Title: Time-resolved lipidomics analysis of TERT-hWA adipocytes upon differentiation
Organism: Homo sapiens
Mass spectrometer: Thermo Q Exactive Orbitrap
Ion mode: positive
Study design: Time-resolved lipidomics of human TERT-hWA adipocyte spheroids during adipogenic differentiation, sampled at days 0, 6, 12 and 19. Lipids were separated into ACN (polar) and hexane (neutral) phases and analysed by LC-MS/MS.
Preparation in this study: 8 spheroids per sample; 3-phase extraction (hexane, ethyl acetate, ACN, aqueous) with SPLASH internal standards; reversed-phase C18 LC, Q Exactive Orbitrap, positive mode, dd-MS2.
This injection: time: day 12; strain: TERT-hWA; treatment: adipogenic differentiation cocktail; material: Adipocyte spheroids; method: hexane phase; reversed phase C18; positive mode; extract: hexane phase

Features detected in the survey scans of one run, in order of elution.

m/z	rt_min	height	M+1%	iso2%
412.306	2.11	1.8e4	-	-
336.238	2.11	1.7e4	-	-
316.204	2.16	3.4e5	16	-
438.343	2.16	2.1e5	25	-
389.112	2.16	1.0e5	29	-
374.290	2.16	8.8e4	-	-
390.285	2.16	6.8e4	-	-
466.374	2.16	4.6e4	-	-
293.175	2.16	3.2e4	-	-
516.354	2.16	2.6e4	-	-
338.254	2.16	2.4e4	-	-
304.212	2.16	2.2e4	-	-
374.327	2.16	2.0e4	-	-
634.453	2.21	2.8e5	38	7
368.280	2.21	2.1e5	-	-
434.170	2.21	1.9e5	28	16
374.269	2.21	1.6e5	-	-
340.248	2.21	1.4e5	-	-
329.211	2.21	1.3e5	-	-
432.196	2.21	8.4e4	-	-
261.243	2.21	7.4e4	-	-
267.160	2.21	5.1e4	-	-
278.269	2.21	4.3e4	-	-
388.270	2.21	4.0e4	-	-
411.094	2.21	3.8e4	-	-
297.083	2.21	3.6e4	-	-
376.285	2.21	3.6e4	-	-
280.890	2.21	3.1e4	-	-
253.216	2.21	2.7e4	-	-
565.354	2.21	2.2e4	-	-
542.427	2.21	2.0e4	-	-
298.274	2.21	1.8e4	-	-
394.317	2.25	2.0e5	22	-
422.348	2.25	9.9e4	24	-
318.166	2.25	3.5e4	-	-
338.849	2.25	2.2e4	-	-
365.816	2.25	1.7e4	-	-
425.215	2.30	2.6e5	-	-
378.321	2.30	1.4e5	20	-
288.922	2.30	1.3e5	-	-
269.248	2.30	7.6e4	-	-
314.305	2.30	6.5e4	-	-
325.237	2.30	5.4e4	-	-
420.260	2.30	5.0e4	-	-
279.195	2.30	4.6e4	-	-
672.490	2.30	4.1e4	-	-
498.400	2.30	2.6e4	-	-
258.243	2.30	1.6e4	-	-
530.405	2.34	1.1e5	42	-
350.290	2.34	6.1e4	-	-
628.463	2.34	5.7e4	-	-
269.190	2.34	3.9e4	-	-
407.337	2.34	3.6e4	-	-
574.432	2.34	3.3e4	-	-
305.246	2.34	2.8e4	-	-
294.878	2.34	2.6e4	-	-
283.176	2.34	2.4e4	-	-
485.359	2.34	2.2e4	-	-
364.850	2.34	1.5e4	-	-
429.319	2.39	6.1e4	-	-
378.285	2.39	5.1e4	-	-
386.290	2.39	4.8e4	-	-
507.330	2.39	3.7e4	-	-
367.248	2.39	2.9e4	-	-
454.375	2.39	2.5e4	-	-
422.809	2.39	1.7e4	-	-
363.311	2.43	2.3e5	20	-
323.222	2.43	1.6e5	-	-
287.222	2.43	1.1e5	-	-
584.437	2.43	8.8e4	-	-
307.190	2.43	5.1e4	-	-
463.303	2.43	4.6e4	-	-
385.292	2.43	2.9e4	-	-
333.284	2.43	2.8e4	-	-
368.265	2.43	2.2e4	-	-
346.880	2.48	4.7e4	-	-
293.248	2.48	3.4e4	-	-
451.274	2.48	3.0e4	-	-
432.281	2.48	2.2e4	-	-
366.322	2.48	2.1e4	-	-
368.280	2.52	3.6e5	20	-
340.248	2.52	3.0e5	20	-
319.284	2.52	2.3e5	20	-
397.295	2.52	1.5e5	23	-
308.222	2.52	1.5e5	-	-
540.411	2.52	1.3e5	-	-
419.277	2.52	6.5e4	-	-
305.211	2.52	5.7e4	-	-
309.204	2.52	5.4e4	-	-
291.232	2.52	3.8e4	-	-
362.866	2.52	3.4e4	-	-
288.253	2.52	2.5e4	-	-
294.170	2.52	2.4e4	-	-
356.948	2.52	2.3e4	-	-
271.154	2.52	2.0e4	-	-
375.251	2.57	8.2e4	-	-
265.180	2.57	7.0e4	-	-
311.221	2.57	6.7e4	-	-
289.237	2.57	5.7e4	-	-
306.264	2.57	4.5e4	-	-
353.268	2.57	4.4e4	-	-
341.266	2.57	4.1e4	-	-
442.336	2.57	2.7e4	-	-
330.228	2.57	2.1e4	-	-
360.230	2.61	2.4e5	-	-
496.385	2.61	1.8e5	33	-
480.354	2.61	8.3e4	27	-
444.324	2.61	8.1e4	-	-
352.248	2.61	4.4e4	-	-
285.243	2.61	4.3e4	-	-
530.369	2.61	3.7e4	-	-
302.269	2.61	3.0e4	-	-
283.226	2.61	2.6e4	-	-
560.416	2.61	2.6e4	-	-
276.262	2.61	2.4e4	-	-
454.328	2.61	2.3e4	-	-
310.851	2.61	2.2e4	-	-
570.422	2.61	1.9e4	-	-
280.248	2.61	1.8e4	-	-
326.269	2.66	3.8e5	19	-
331.224	2.66	2.5e5	19	-
420.812	2.66	3.4e4	-	-
288.225	2.66	2.3e4	-	-
350.217	2.66	1.7e4	-	-
456.711	2.66	1.6e4	-	-
452.358	2.70	2.1e5	25	-
486.343	2.70	6.7e4	-	-
342.300	2.70	5.4e4	-	-
702.537	2.70	3.8e4	-	-
328.321	2.75	1.1e5	23	-
658.511	2.75	7.4e4	38	-
299.222	2.75	6.4e4	-	-
472.364	2.75	6.3e4	-	-
362.290	2.75	2.7e4	-	-
352.321	2.75	1.6e4	-	-
442.317	2.79	8.3e4	-	-
601.472	2.79	6.2e4	-	-
295.227	2.79	5.0e4	-	-
438.344	2.79	3.4e4	-	-
364.850	2.79	1.7e4	-	-
556.443	2.84	2.4e5	35	-
408.332	2.84	2.4e5	23	-
428.338	2.84	5.8e4	-	-
436.364	2.84	4.4e4	-	-
554.427	2.84	4.4e4	-	-
380.199	2.84	3.3e4	-	-
288.217	2.84	3.2e4	-	-
456.368	2.84	1.9e4	-	-
408.230	2.88	3.8e5	-	-
614.484	2.88	1.3e5	35	-
388.271	2.88	1.2e5	-	-
363.172	2.88	9.6e4	19	-
412.342	2.88	8.5e4	-	-
321.242	2.88	8.1e4	-	-
384.311	2.88	7.5e4	-	-
588.411	2.88	5.9e4	-	-
378.301	2.88	2.9e4	-	-
276.217	2.88	2.0e4	-	-
394.259	2.88	1.8e4	-	-
318.243	2.88	1.5e4	-	-
512.416	2.93	3.6e5	-	-
648.469	2.93	1.0e5	-	-
398.291	2.93	8.9e4	-	-
426.322	2.93	4.1e4	-	-
570.458	2.97	2.1e5	30	-
510.401	2.97	6.1e4	-	-
364.306	3.02	2.6e5	19	-
604.443	3.02	1.9e5	31	-
430.317	3.02	1.5e5	-	-
386.291	3.02	1.1e5	-	-
392.337	3.02	6.8e4	-	-
544.385	3.02	6.8e4	-	-
368.316	3.02	3.1e4	-	-
372.348	3.02	2.5e4	-	-
414.322	3.06	4.2e5	23	-
407.270	3.06	2.4e5	24	-
323.222	3.06	1.1e5	-	-
298.347	3.06	1.1e5	-	-
379.238	3.06	1.0e5	-	-
482.155	3.06	4.7e4	-	-
303.232	3.06	4.3e4	-	-
321.206	3.06	3.9e4	-	-
500.359	3.11	9.4e4	-	-
306.243	3.11	9.1e4	-	-
527.435	3.11	8.2e4	-	-
466.375	3.11	8.2e4	-	-
445.121	3.11	3.2e4	-	-
746.563	3.11	2.6e4	-	-
360.209	3.11	1.8e4	-	-
508.189	3.15	3.5e5	38	23
560.417	3.15	3.3e5	31	-
289.274	3.15	2.0e5	19	-
342.337	3.15	5.5e4	-	-
480.158	3.19	2.3e5	36	-
463.131	3.19	1.5e5	35	24
329.245	3.19	1.2e5	-	-
313.366	3.19	1.1e5	-	-
320.280	3.19	1.0e5	-	-
363.311	3.19	9.7e4	-	-
530.370	3.19	8.6e4	-	-
348.311	3.19	7.7e4	-	-
289.253	3.19	6.4e4	-	-
336.290	3.19	5.9e4	-	-
297.279	3.19	4.9e4	-	-
303.253	3.19	4.4e4	-	-
313.214	3.19	4.1e4	-	-
485.113	3.19	3.6e4	-	-
297.083	3.19	2.4e4	-	-
432.838	3.19	1.7e4	-	-
258.243	3.19	1.6e4	-	-
283.840	3.19	1.5e4	-	-
334.332	3.24	3.1e5	-	-
422.348	3.24	1.1e5	-	-
273.221	3.24	4.1e4	-	-
373.070	3.24	2.3e4	-	-
537.167	3.24	2.0e4	-	-
266.850	3.24	2.0e4	-	-
281.843	3.24	1.9e4	-	-
319.285	3.28	2.2e5	18	-
456.333	3.28	1.0e5	-	-
404.301	3.28	5.6e4	-	-
358.295	3.28	4.9e4	-	-
313.237	3.28	3.9e4	-	-
432.369	3.28	3.7e4	-	-
352.321	3.28	3.3e4	-	-
378.337	3.28	2.7e4	-	-
404.820	3.28	2.7e4	-	-
659.514	3.28	2.5e4	-	-
341.267	3.28	2.4e4	-	-
332.243	3.28	2.1e4	-	-
472.827	3.28	1.8e4	-	-
306.301	3.33	2.3e5	20	-
450.322	3.33	1.2e5	31	-
253.180	3.33	7.8e4	-	-
356.316	3.33	3.7e4	-	-
427.246	3.33	3.5e4	-	-
430.332	3.33	2.8e4	-	-
346.223	3.33	2.5e4	-	-
318.228	3.33	2.5e4	-	-
311.256	3.37	8.5e4	-	-
422.290	3.37	6.7e4	-	-
335.335	3.37	6.5e4	-	-
293.211	3.37	2.0e4	-	-
267.159	3.37	1.8e4	-	-
454.329	3.37	1.5e4	-	-
320.316	3.41	4.1e5	21	-
275.258	3.41	4.1e5	17	-
292.285	3.41	3.6e5	18	-
297.241	3.41	1.2e5	13	-
412.306	3.41	1.1e5	-	-
418.317	3.41	1.0e5	-	-
390.286	3.41	6.8e4	-	-
390.300	3.41	4.5e4	-	-
350.306	3.41	2.9e4	-	-
299.350	3.41	2.7e4	-	-
264.853	3.41	2.2e4	-	-
566.815	3.41	2.1e4	-	-
291.195	3.41	2.0e4	-	-
365.816	3.41	1.9e4	-	-
378.839	3.41	1.8e4	-	-
406.836	3.41	1.7e4	-	-
254.248	3.46	2.1e5	-	-
420.333	3.46	1.9e5	-	-
378.322	3.46	1.0e5	-	-
448.364	3.46	8.9e4	-	-
500.395	3.46	8.3e4	-	-
466.411	3.46	3.7e4	-	-
371.102	3.46	3.5e4	-	-
271.206	3.46	2.8e4	-	-
257.136	3.46	2.3e4	-	-
401.411	3.46	2.3e4	-	-
360.850	3.46	2.2e4	-	-
364.850	3.46	1.8e4	-	-
439.383	3.50	1.0e5	-	-
446.348	3.50	5.7e4	-	-
452.338	3.55	2.3e5	29	-
429.262	3.55	1.3e5	20	-
389.269	3.55	5.4e4	-	-
375.067	3.55	2.5e4	-	-
315.253	3.59	3.5e5	19	-
332.280	3.59	2.4e5	-	-
337.236	3.59	1.3e5	-	-
333.300	3.59	1.0e5	-	-
424.307	3.59	3.8e4	-	-
286.907	3.59	2.6e4	-	-
426.323	3.59	2.1e4	-	-
266.850	3.59	2.0e4	-	-
274.165	3.59	1.8e4	-	-
284.850	3.59	1.5e4	-	-
428.338	3.64	4.1e5	26	-
456.369	3.64	9.9e4	-	-
368.280	3.64	7.2e4	-	-
375.196	3.64	7.0e4	-	-
396.312	3.64	5.4e4	-	-
344.316	3.64	3.5e4	-	-
350.822	3.64	3.3e4	-	-
287.237	3.64	3.2e4	-	-
436.262	3.68	2.2e5	25	-
395.356	3.68	1.0e5	-	-
334.295	3.68	4.3e4	-	-
362.327	3.68	3.3e4	-	-
338.342	3.68	3.0e4	-	-
409.315	3.68	1.9e4	-	-
264.929	3.68	1.6e4	-	-
476.317	3.72	1.2e5	-	-
422.385	3.72	9.0e4	25	-
356.353	3.72	7.4e4	26	-
428.280	3.72	2.0e4	-	-
391.204	3.77	9.0e4	26	-
682.364	3.77	6.0e4	-	-
716.553	3.77	3.7e4	-	-
468.333	3.81	1.7e5	-	-
299.258	3.81	2.5e4	-	-
456.230	3.86	1.1e5	-	-
328.358	3.86	1.1e5	28	-
311.295	3.86	6.4e4	-	-
672.527	3.86	6.1e4	-	-
430.841	3.86	4.8e4	-	-
414.868	3.86	4.7e4	-	-
428.199	3.86	4.3e4	-	-
256.851	3.86	4.0e4	-	-
285.221	3.86	3.6e4	-	-
462.147	3.86	2.9e4	-	-
324.808	3.86	2.4e4	-	-
446.348	3.90	3.2e5	31	-
460.363	3.90	3.1e5	-	-
384.311	3.90	2.8e5	40	-
477.243	3.90	1.6e5	-	-
450.282	3.90	1.5e5	-	-
488.396	3.90	1.4e5	-	-
474.343	3.90	1.4e5	-	-
474.379	3.90	1.3e5	-	-
412.343	3.90	1.1e5	-	-
483.409	3.90	1.1e5	-	-
628.500	3.90	1.1e5	49	-
327.382	3.90	9.9e4	-	-
424.897	3.90	9.2e4	-	-
475.375	3.90	9.2e4	-	-
362.853	3.90	6.4e4	-	-
411.172	3.90	6.4e4	-	-
276.879	3.90	5.6e4	-	-
259.206	3.90	5.3e4	-	-
654.333	3.90	5.2e4	-	-
356.389	3.90	5.2e4	-	-
369.384	3.90	5.0e4	-	-
328.285	3.90	4.9e4	-	-
292.864	3.90	4.9e4	-	-
377.327	3.90	4.8e4	-	-
415.187	3.90	4.8e4	-	-
287.154	3.90	4.7e4	-	-
508.858	3.90	4.6e4	-	-
263.082	3.90	4.3e4	-	-
332.207	3.90	4.3e4	-	-
323.190	3.90	3.8e4	-	-
352.233	3.90	3.4e4	-	-
262.253	3.90	3.3e4	-	-
251.128	3.90	3.2e4	-	-
304.300	3.90	2.9e4	-	-
270.279	3.95	1.3e5	-	-
337.235	3.95	8.0e4	-	-
307.857	3.95	5.1e4	-	-
285.335	3.95	4.3e4	-	-
261.222	3.95	3.8e4	-	-
606.788	3.95	3.8e4	-	-
444.288	3.95	3.8e4	-	-
404.839	3.95	3.5e4	-	-
301.293	3.95	3.3e4	-	-
295.957	3.95	3.1e4	-	-
266.139	3.95	2.5e4	-	-
350.327	3.99	4.0e5	23	-
256.264	3.99	1.5e5	-	-
359.254	3.99	7.1e4	-	-
498.828	3.99	4.6e4	-	-
352.824	3.99	2.8e4	-	-
300.181	3.99	2.2e4	-	-
584.474	4.03	1.5e5	38	-
357.243	4.03	1.3e5	-	-
304.895	4.03	1.1e5	-	-
301.180	4.03	9.3e4	-	-
482.856	4.03	3.4e4	-	-
304.212	4.03	2.3e4	-	-
368.264	4.03	2.0e4	-	-
372.882	4.08	7.3e4	-	-
401.411	4.08	2.9e4	-	-
540.448	4.12	2.5e5	30	-
371.220	4.12	1.8e5	-	-
378.358	4.12	1.5e5	25	-
454.331	4.12	3.1e4	-	-
284.222	4.12	2.3e4	-	-
299.350	4.12	2.2e4	-	-
566.815	4.12	2.2e4	-	-
576.845	4.12	2.2e4	-	-
254.196	4.12	2.1e4	-	-
389.209	4.17	4.2e5	28	-
384.254	4.17	4.1e5	24	-
582.208	4.17	2.8e5	51	30
430.235	4.17	9.9e4	-	-
405.183	4.17	9.1e4	-	-
371.102	4.17	7.3e4	-	-
430.390	4.17	4.5e4	-	-
